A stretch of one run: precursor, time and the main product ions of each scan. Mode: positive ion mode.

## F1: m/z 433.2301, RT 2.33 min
134.1300   57
148.0635   47
174.8160   49
185.0933   69
213.1530   56
239.0914   58
245.0704   63
303.1087   58
331.1277   47
333.1733   69
341.1137   58
346.0753   56
373.1245   100
392.1332   58
410.1203   75
414.0511   77
425.1187   80
431.1596   47

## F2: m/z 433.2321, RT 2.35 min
113.0748   83
137.9973   75
153.0522   54
177.1207   75
183.1059   54
192.0729   64
235.1656   63
239.0729   76
257.1288   51
257.9752   78
259.0664   100
271.0931   53
314.0612   97
353.0781   51
360.7441   71
401.6684   92
427.0207   61
431.0646   51

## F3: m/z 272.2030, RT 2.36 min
95.0830   61
100.0361   84
113.9568   50
198.9683   47
221.1264   48
224.0510   66
226.9858   63
232.1358   58
233.9800   55
239.1297   90
249.0682   100
250.0932   60
250.9563   76
252.0388   69
253.1046   63
255.1223   74
264.9031   52
270.1372   71

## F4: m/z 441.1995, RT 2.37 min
80.9748   66
147.0506   96
195.0744   89
209.0817   60
210.0843   64
210.1709   70
217.0701   70
218.1181   79
225.0590   74
226.1171   81
255.1223   68
262.0636   38
269.0687   91
271.0178   100
372.0655   58
392.1293   85
422.1449   57
429.7723   72

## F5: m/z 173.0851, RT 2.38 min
115.0343   10
132.0065   20
136.0823   43
156.1029   53
157.0168   53
158.0059   42
171.0996   49
173.0816   100

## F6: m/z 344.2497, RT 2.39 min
133.0853   24
165.0751   26
168.0545   25
181.0462   45
205.0666   24
211.0734   26
216.0772   28
220.0416   30
221.1368   26
230.0694   26
239.1006   27
244.0683   32
247.1122   29
251.1076   29
256.0386   36
273.9052   31
299.1682   32
327.1982   100

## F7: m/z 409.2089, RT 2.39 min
99.0462   80
115.0407   83
175.1003   68
184.0712   83
195.1021   70
213.1094   80
217.1316   65
225.1216   98
232.2935   75
261.1558   67
278.1672   70
308.8666   68
314.9823   88
368.2137   62
391.1840   82
392.1804   100
403.1694   73
407.1924   67

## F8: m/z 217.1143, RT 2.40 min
137.0941   60
139.0748   65
141.0887   87
156.0283   100
158.0809   85
158.9579   47
168.9794   65
171.0293   82
171.1542   57
174.9371   78
181.0864   68
183.0978   67
183.1328   58
195.0076   88
199.0933   65
215.1261   97

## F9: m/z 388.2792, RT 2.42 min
114.0906   23
115.9088   16
133.0855   16
139.9161   20
145.0470   17
182.0811   21
207.1149   21
225.1546   18
251.1262   22
253.1455   22
259.0757   15
283.1680   27
331.1816   21
351.1581   24
370.4392   19
371.2317   100
372.2277   16
386.1028   17

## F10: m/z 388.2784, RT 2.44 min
114.8784   33
123.1249   33
148.0948   35
165.1236   31
222.1394   30
230.0632   34
237.0277   31
254.1503   33
271.1780   42
285.0365   31
315.0668   34
342.0771   30
359.1429   33
369.0807   40
371.2229   100
372.2366   57
373.2205   30
386.0716   40

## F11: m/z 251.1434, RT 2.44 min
108.0052   50
169.1215   62
172.0169   34
210.0350   41
211.9806   58
214.2554   55
223.7470   100
232.0840   33
248.2928   56
249.0899   52

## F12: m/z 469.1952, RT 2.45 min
78.0714   78
156.1053   98
209.0786   68
225.1107   97
235.1349   68
251.1273   93
267.1588   71
281.1322   68
283.1145   78
285.1675   85
296.0780   78
376.9717   85
380.2284   66
396.1391   95
453.2076   63
455.2392   73
466.1358   78
467.2430   100

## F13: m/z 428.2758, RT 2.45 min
106.0862   21
131.9629   14
171.0660   19
173.0783   14
205.1206   16
241.1403   19
261.1202   14
267.1458   15
280.0854   12
330.1503   16
347.7207   16
352.2891   13
385.0751   16
394.4456   12
408.6944   16
411.2218   100
414.2167   16
423.1837   18

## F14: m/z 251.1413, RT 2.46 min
113.0092   55
123.0807   32
145.0233   51
146.0749   45
155.1100   70
161.0322   45
167.0242   57
175.0714   80
178.0782   71
195.0689   54
219.0568   42
222.0834   100
249.0652   48
249.1197   84

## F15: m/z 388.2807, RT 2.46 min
110.9748   21
113.0600   23
123.0768   24
133.0834   31
148.0975   20
161.1307   22
207.1357   100
208.1403   28
225.1465   19
244.1057   18
250.0807   23
267.0356   23
268.0772   20
313.1555   19
324.0320   17
343.2048   18
346.1866   20
371.2241   71

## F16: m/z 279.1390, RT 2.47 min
84.0168   93
104.9314   64
132.1049   100
133.9641   62
183.1302   49
199.1004   88
212.2012   51
213.9267   75
221.0880   16
239.0761   69
243.1520   67
245.0207   66
277.1062   54

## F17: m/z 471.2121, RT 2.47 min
76.0851   68
123.0454   85
140.0459   70
147.0434   70
165.0317   76
181.0570   68
234.0805   65
245.0892   53
246.0466   64
281.1360   77
283.1534   56
314.6576   52
380.0194   58
450.1671   62
455.2499   94
468.2657   67
469.1685   100
469.2912   70

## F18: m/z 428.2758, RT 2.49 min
130.0428   15
155.0677   12
181.0488   15
195.1215   14
241.0956   13
241.1410   16
305.1527   17
346.9197   16
359.8901   18
366.1655   18
368.7062   13
371.2134   13
379.1891   14
386.0639   13
411.1160   15
411.2194   100
412.2208   35
413.2049   14

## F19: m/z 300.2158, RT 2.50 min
127.0127   63
159.0632   92
163.0714   62
164.9191   86
181.0505   84
184.1224   75
205.1263   68
221.1203   71
227.1325   68
239.2352   63
245.1544   78
250.1590   81
252.2598   65
253.1488   62
255.1348   70
256.9500   68
259.0662   100
265.1102   81

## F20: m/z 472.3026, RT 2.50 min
147.0722   23
184.0657   20
234.0802   21
256.9691   30
257.0361   25
283.1462   20
284.1602   18
293.0995   22
305.1541   39
357.0002   24
365.1000   19
397.2054   21
442.0917   20
455.2471   100
456.1080   20
456.2513   38
459.2566   18
462.1656   22

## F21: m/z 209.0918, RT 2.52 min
114.0927   94
116.1125   100
121.0708   62
131.8761   83
134.1022   65
149.0725   38
151.0765   79
165.0596   69
179.1418   50
181.0889   98
184.9659   65
189.0535   88
191.1031   77
193.0808   88
207.0491   83

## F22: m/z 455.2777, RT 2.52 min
99.0492   96
111.0459   89
134.0930   92
151.0912   89
187.0912   83
189.0535   89
205.0180   79
225.1752   91
243.1176   77
300.0705   89
304.1627   76
309.0447   87
335.1594   100
371.1176   79
413.2736   77
423.0650   68
435.2392   96
453.1779   66

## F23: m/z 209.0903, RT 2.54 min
117.9317   89
119.0865   87
125.1002   100
149.1334   68
172.9397   62
181.0516   76
189.9688   57
190.9630   60
191.1061   52
191.9709   65
207.1376   62

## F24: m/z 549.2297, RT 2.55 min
181.0543   78
186.0910   73
189.0455   71
190.0072   78
207.1404   69
236.0576   94
250.1309   75
289.1303   67
299.1442   100
300.0880   75
305.1321   69
313.1590   100
321.9289   73
333.2024   65
337.0898   69
414.2010   84
436.1036   92
465.1657   69

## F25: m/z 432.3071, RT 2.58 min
101.0739   14
133.0855   14
147.0072   18
153.0892   11
177.1162   24
221.1442   12
241.1021   13
265.1689   12
281.0026   14
281.0426   15
286.1131   14
332.0193   13
350.0222   14
371.2174   15
390.7199   15
415.2495   100
416.2589   34
417.2607   12

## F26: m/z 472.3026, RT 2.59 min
107.0478   21
152.0518   22
201.0653   21
209.0875   27
217.1054   20
233.0586   26
248.1395   20
261.1290   45
283.1558   22
287.1508   20
307.1274   23
319.0255   20
359.1811   20
415.2711   22
426.1495   26
455.2490   100
456.2501   50
457.2523   20

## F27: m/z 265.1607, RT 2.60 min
102.0465   52
104.0667   50
111.0397   64
123.0475   59
139.0771   54
147.9860   62
169.0880   60
179.0781   63
181.1158   58
187.0750   58
189.9907   52
195.1466   50
211.1124   54
218.0975   57
247.1238   100
249.1090   74
251.0857   63
257.2469   52

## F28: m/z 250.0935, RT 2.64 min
115.0385   90
132.0567   31
134.0884   71
138.9691   59
152.1130   100
179.0354   76
182.9927   75
184.0603   100
193.7783   24
204.0788   71
209.1046   59
215.1245   90
217.0289   98
217.1462   90
234.9428   84
235.1625   100

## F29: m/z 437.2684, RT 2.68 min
165.1059   70
181.0490   80
196.0318   86
251.9852   54
255.0049   92
271.1163   80
311.2076   100
323.1407   80
332.8867   60
335.6775   52
341.1397   80
349.1850   62
350.0856   82
393.1154   94
408.9566   92
426.2153   78
432.8417   54
435.0988   76

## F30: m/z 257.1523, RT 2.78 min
76.9938   76
85.0982   81
97.0667   86
99.0433   76
103.0743   71
105.0679   74
128.1096   64
175.0555   100
180.1021   69
187.9006   59
191.1087   59
197.0974   62
207.0262   62
211.0726   93
225.1484   72
226.9346   83
231.0544   72
238.0550   100

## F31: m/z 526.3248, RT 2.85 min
162.9393   36
179.9472   34
181.0499   62
190.0893   38
196.0734   39
199.0596   38
219.0989   100
220.1035   48
238.1198   41
239.0760   34
263.1373   34
279.1039   36
283.1414   59
296.1089   36
309.1393   44
481.4923   41
488.0605   44
493.1519   36

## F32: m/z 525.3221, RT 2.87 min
111.0417   45
137.0662   44
167.0728   36
178.0328   36
181.0469   65
217.9650   38
219.0977   100
220.1063   63
247.0524   38
254.8614   42
307.1498   58
387.1868   50
415.2420   53
449.1747   37
494.1642   42
497.1904   42
507.9738   44
522.3375   44

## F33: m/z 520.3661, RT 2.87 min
89.0628   40
133.0901   35
134.0906   39
153.0273   30
177.1117   62
179.0326   31
190.1167   33
191.0728   31
201.0875   33
219.1004   46
262.1019   32
265.1684   33
309.1776   32
378.6737   36
459.2692   31
482.5669   35
503.3072   100
504.3105   47

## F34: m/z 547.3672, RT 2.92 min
131.0727   22
133.0861   100
134.0906   26
177.1111   88
249.1102   23
259.9123   22
265.0970   22
265.1662   47
297.1437   28
309.1950   24
328.1931   28
352.1058   27
366.6909   28
434.2264   23
503.2980   53
528.9807   22
538.6735   25
545.2001   48

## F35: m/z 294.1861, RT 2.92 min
133.0647   57
133.0857   52
135.0810   49
151.0446   68
160.1349   100
185.0686   65
189.0452   56
192.1609   54
196.0899   56
203.1082   66
207.0546   54
211.0767   53
215.0659   50
233.0763   63
237.0897   51
250.1242   53
263.1467   49
277.0526   56

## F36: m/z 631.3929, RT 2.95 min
129.0583   43
133.0842   73
177.1096   100
179.0698   43
221.1348   44
243.1174   51
252.0035   56
287.1490   55
305.1563   70
321.1325   46
323.0255   49
349.1791   68
410.9058   44
437.2423   48
525.2918   44
533.1127   43
569.3449   43
581.1277   45

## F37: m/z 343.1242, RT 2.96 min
109.0293   9
127.0845   9
138.0346   10
145.0623   10
155.0754   8
167.0700   8
181.0496   100
182.0536   14
183.0653   8
199.0597   21
200.0757   8
231.0755   8
273.1479   9
300.0912   9
305.0761   9
309.1707   8
325.0947   17
325.1323   10

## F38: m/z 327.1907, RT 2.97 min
99.0393   80
133.0006   81
151.0398   70
165.1210   84
169.1293   84
223.1550   76
230.1042   89
252.1207   83
261.0559   77
290.0885   70
293.2126   76
296.1526   84
306.0641   91
309.6627   74
314.0961   86
316.1487   83
316.1732   77
325.2048   100

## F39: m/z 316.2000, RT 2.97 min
112.0864   37
113.0217   36
133.0955   37
147.0939   38
175.0941   66
177.0553   75
207.1235   70
219.1226   100
241.1309   58
249.0742   39
263.1421   60
272.1523   62
278.0906   37
285.1465   37
294.1702   39
296.0832   52
297.1541   40
307.0886   40

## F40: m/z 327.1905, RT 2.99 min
129.0609   37
135.0812   41
168.9948   37
181.0476   41
185.1094   38
188.9825   43
197.1058   44
208.0954   43
210.0957   38
265.1031   36
293.2081   41
305.6674   46
306.0677   37
307.2213   36
316.1856   43
316.6904   41
324.7020   44
325.1849   100

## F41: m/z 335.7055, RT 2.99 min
125.0579   16
133.0844   17
230.1086   16
232.1205   16
235.0221   17
241.1295   20
243.1208   23
252.1208   19
264.9872   17
269.1599   21
284.0529   20
285.1105   21
305.1666   27
316.1799   21
316.6798   24
327.1714   100
327.6641   41
333.1710   28

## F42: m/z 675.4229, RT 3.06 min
155.0717   60
163.0737   68
177.1230   78
181.0592   61
247.1492   66
259.1171   61
261.1231   64
283.1142   59
289.1703   57
330.1210   57
331.1711   60
363.2197   72
481.2591   64
509.1747   62
550.0492   55
589.6792   69
672.6564   60
673.3368   100

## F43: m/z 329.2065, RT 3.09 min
166.0839   65
169.1344   66
187.1538   64
189.1065   67
210.1116   81
213.0249   100
250.1495   62
258.1187   65
268.1680   60
291.1028   60
294.1804   67
296.1292   76
297.1644   85
300.0876   59
301.1228   61
307.1722   60
307.6747   60
327.1695   60

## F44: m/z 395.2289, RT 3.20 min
137.0590   43
144.0804   57
161.0623   52
161.1002   41
162.0691   43
211.0924   60
211.1585   68
228.0843   46
273.1316   46
297.1611   43
301.1160   44
319.1672   50
324.0854   46
338.2415   43
358.1404   42
362.1902   43
392.7045   43
393.1869   100

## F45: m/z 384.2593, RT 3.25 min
80.0461   32
111.0710   27
111.0856   26
123.0495   27
155.0984   49
162.0739   27
177.1110   100
199.1226   44
221.1300   29
241.1354   30
242.0355   29
243.1492   30
265.1634   49
278.0505   27
309.1841   37
340.2130   31
353.2119   37
382.2173   86

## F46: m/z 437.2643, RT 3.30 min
179.0940   27
187.0995   29
219.1214   27
221.1366   42
252.1344   37
274.1295   27
285.1744   28
296.1548   68
324.7020   31
341.1797   47
405.8590   38
406.7456   29
416.2338   34
426.2486   100
426.7479   32
428.2633   33
434.7622   45
435.7336   31

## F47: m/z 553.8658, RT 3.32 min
89.0789   36
129.0506   40
133.0846   100
212.1515   34
237.1165   36
305.1490   49
305.1908   42
415.7369   42
490.2522   34
490.6886   39
534.8100   35
535.2197   37
536.1962   34
537.3582   37
545.3282   36
546.3138   37
552.1641   52
552.3112   66

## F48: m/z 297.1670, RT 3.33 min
88.0739   49
105.0719   42
108.0507   37
110.0081   38
133.0622   67
138.0462   40
159.1183   41
199.0635   39
216.0302   47
219.0682   40
223.1579   48
239.0880   100
251.1073   42
257.2505   96
263.1533   42
271.0961   45
279.1358   41
283.0575   38

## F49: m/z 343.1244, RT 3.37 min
122.0385   47
133.1131   38
137.0576   100
138.0300   38
142.0262   38
156.0282   38
163.0785   60
199.0574   33
213.0280   37
217.1022   36
267.1621   33
281.1324   36
283.0911   43
287.1438   35
300.0740   38
325.0842   38
326.2422   49
327.1629   34

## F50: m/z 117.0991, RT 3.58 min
89.0554   17
110.9768   100

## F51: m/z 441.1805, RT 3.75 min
102.0645   45
124.0827   66
133.0833   100
144.0748   66
146.1011   32
168.1085   31
188.0970   38
199.1261   30
210.1129   94
221.1382   57
243.1468   32
252.1301   32
276.9998   30
303.1049   29
391.2780   31
425.0936   38
439.2170   42
439.2617   51

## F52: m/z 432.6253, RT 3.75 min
81.9212   43
133.0849   82
151.1131   44
168.1085   97
177.1154   94
193.0559   47
199.1317   100
221.1377   62
232.1416   55
243.1448   82
255.8730   46
265.1602   49
285.8434   47
287.1875   44
305.1769   47
309.1942   46
402.7496   54
430.8988   49

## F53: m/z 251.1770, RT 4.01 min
96.0751   55
105.0678   80
111.9578   95
158.9876   64
173.1304   77
175.1526   95
188.0122   27
196.0591   57
203.1243   55
208.1642   61
208.9488   55
215.0686   93
223.1666   62
233.1567   88
249.0645   48
249.1434   100
249.2812   68

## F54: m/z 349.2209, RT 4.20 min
88.0832   10
120.0852   71
153.0544   81
171.1046   59
201.0791   51
231.1118   37
233.1615   52
244.8708   78
267.1197   57
284.0260   76
311.0771   62
318.1830   71
319.0995   59
322.2035   100
331.2070   67
333.2040   60
347.1717   51

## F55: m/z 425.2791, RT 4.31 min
159.1133   70
167.1062   68
193.0807   78
232.1264   65
253.0790   65
255.0743   56
288.1528   63
288.7104   62
291.1910   95
323.0793   76
323.2116   75
355.1936   54
389.2610   67
393.2290   71
409.2219   60
410.8051   54
421.1554   60
423.2430   100

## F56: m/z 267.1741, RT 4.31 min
135.0764   49
141.0932   54
181.0112   62
219.0741   25
238.1042   76
239.1464   70
251.2208   55
265.1358   100
265.1698   65
265.2430   32

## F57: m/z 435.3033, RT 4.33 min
105.8506   33
109.0667   33
133.0900   29
135.0464   27
143.0882   27
182.0461   28
209.0750   43
239.1310   30
269.1629   28
279.0970   30
293.1636   29
305.1073   34
353.2346   36
400.1575   31
419.2509   31
431.2705   29
433.2023   97
433.2599   100

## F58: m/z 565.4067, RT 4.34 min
131.0773   49
133.0900   100
155.1047   54
180.0752   60
187.9959   43
221.1387   46
249.1275   38
265.1424   40
324.1461   40
328.3193   39
334.1325   38
401.0099   40
405.1934   40
423.3350   38
508.4626   38
563.2989   38
563.3138   53
563.3494   64

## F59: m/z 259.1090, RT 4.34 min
130.9930   78
135.1227   100
139.1098   49
173.0049   64
173.0808   84
185.1282   16
198.1100   25
199.1309   79
222.1156   68
223.0241   60
227.2193   68
229.1072   84
243.2292   77
244.2451   59
256.2739   33
256.8126   14

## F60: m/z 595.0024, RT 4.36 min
133.0854   67
166.0941   49
177.1168   89
221.1357   62
247.0649   80
251.8110   50
287.1788   48
338.8784   51
417.9106   49
462.0754   49
467.3007   51
467.7568   54
533.3841   51
575.2753   53
588.9742   50
589.5525   55
592.3306   75
593.3320   100

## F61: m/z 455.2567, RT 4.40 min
123.0493   42
133.0829   39
183.1214   44
193.1660   39
195.1070   47
201.0560   40
207.0715   40
211.1724   41
223.1277   44
267.1321   44
281.1449   43
332.9507   41
352.2700   41
366.9647   47
397.1290   46
409.1441   47
453.2078   55
453.2775   100

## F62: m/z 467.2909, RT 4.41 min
139.0861   57
146.0936   49
168.1055   50
199.1305   48
209.0435   86
260.0755   52
284.0991   53
310.1750   59
365.1713   51
374.1670   64
390.9780   54
444.6509   50
449.2593   69
452.3130   48
457.7809   61
460.6767   52
465.2473   85
465.2782   100

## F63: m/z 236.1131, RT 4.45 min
115.9707   74
135.1410   42
137.0820   72
142.0994   84
165.0052   51
165.1104   55
177.0883   100
195.0209   59
209.0420   45
211.0597   22
215.0568   47
216.0941   65
218.1879   19
227.0510   62

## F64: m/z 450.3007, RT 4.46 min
125.0931   49
130.0016   71
153.0172   53
165.0976   63
218.0792   58
234.2411   51
245.1358   79
246.1925   49
249.0768   47
257.1886   53
261.1454   51
268.2686   48
307.1507   54
337.1326   51
357.1346   54
397.2312   49
415.2327   100
447.2230   77

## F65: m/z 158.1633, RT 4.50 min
98.8986   74
110.0707   71
113.9672   81
128.9849   67
146.0848   100

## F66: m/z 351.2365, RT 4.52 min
121.1013   59
130.0312   40
161.1176   33
185.1145   40
202.1101   64
210.7939   30
214.1095   38
235.1071   42
253.1451   43
272.1650   32
308.1912   30
309.2262   40
329.7305   36
335.2062   39
335.2353   28
340.8850   42
349.1393   37
349.1948   100

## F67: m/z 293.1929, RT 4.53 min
147.0768   57
160.1327   100
163.0203   45
163.1473   41
179.0643   44
192.0945   49
196.0479   41
227.0361   52
235.1284   55
241.1631   51
248.2014   49
250.1555   51
253.1420   42
253.1768   46
259.2002   44
266.1314   51
275.2104   58
291.1465   68

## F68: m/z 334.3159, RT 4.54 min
139.0768   67
157.0888   91
179.1016   84
185.0549   100
210.1097   79
217.0226   86
235.9592   89
237.0059   74
257.1888   75
263.1497   82
277.0955   84
280.1250   68
292.1934   100
307.1300   95
314.2720   79
318.1968   70
331.3623   91
332.3121   86

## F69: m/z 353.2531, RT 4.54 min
145.1044   45
175.1447   49
176.8608   49
183.9274   37
223.0685   47
235.1223   30
255.7674   34
285.2142   37
287.1197   33
292.2138   41
294.9964   40
311.6983   35
323.2041   32
333.1725   35
333.2016   44
343.1854   48
351.1772   48
351.2160   100

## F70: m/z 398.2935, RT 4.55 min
114.0883   60
120.1003   49
162.0612   48
210.2396   55
223.0566   49
232.1443   63
278.1234   49
292.1662   57
307.1300   59
310.0562   48
337.1620   57
343.6870   57
348.1657   57
356.1615   55
365.2021   72
379.1996   45
379.2509   100
396.2455   63

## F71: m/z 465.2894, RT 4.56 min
125.0576   71
129.0301   75
151.0567   68
186.9821   70
200.1317   67
217.1165   70
224.1189   66
273.1048   74
275.1213   67
281.0150   59
323.2399   60
357.0973   64
402.3058   63
431.2412   71
432.1509   60
454.6825   85
463.2268   90
463.2696   100

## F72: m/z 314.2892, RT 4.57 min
109.0623   21
121.0771   22
125.0953   24
138.0693   25
147.0428   25
154.0627   27
157.0857   37
181.0268   21
185.0791   23
193.1632   25
195.1698   30
199.0631   24
248.2367   25
268.1414   23
278.2472   100
279.2529   22
295.2321   24
312.2253   22

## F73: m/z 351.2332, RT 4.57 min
113.0934   79
121.0618   81
181.0858   72
199.0125   60
201.1266   68
206.1246   81
235.1221   84
264.0995   67
265.1484   100
287.1328   63
292.1965   54
305.2527   58
334.2046   65
336.1721   72
343.0376   79
349.1354   54
349.1978   88
349.2840   65

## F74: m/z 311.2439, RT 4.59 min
109.1060   35
111.0794   37
123.0824   37
128.8537   47
135.0831   40
135.9542   43
155.1069   36
171.1094   46
187.9301   39
214.0831   45
219.0265   41
221.0368   36
259.8637   35
275.1903   38
278.2451   100
295.1876   35
309.1664   41
309.1975   40

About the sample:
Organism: Homo sapiens
MS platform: maXis
Preparation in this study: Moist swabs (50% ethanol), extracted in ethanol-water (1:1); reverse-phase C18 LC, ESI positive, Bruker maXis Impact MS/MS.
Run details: extract: ethanol-water (1:1); material: skin swab; method: electrospray ionization (positive), C18 reverse phase, maXis Impact; clinical group: healthy
Title: 3D molecular analysis of skin surface -man -Woman. MS/MS Data
MassIVE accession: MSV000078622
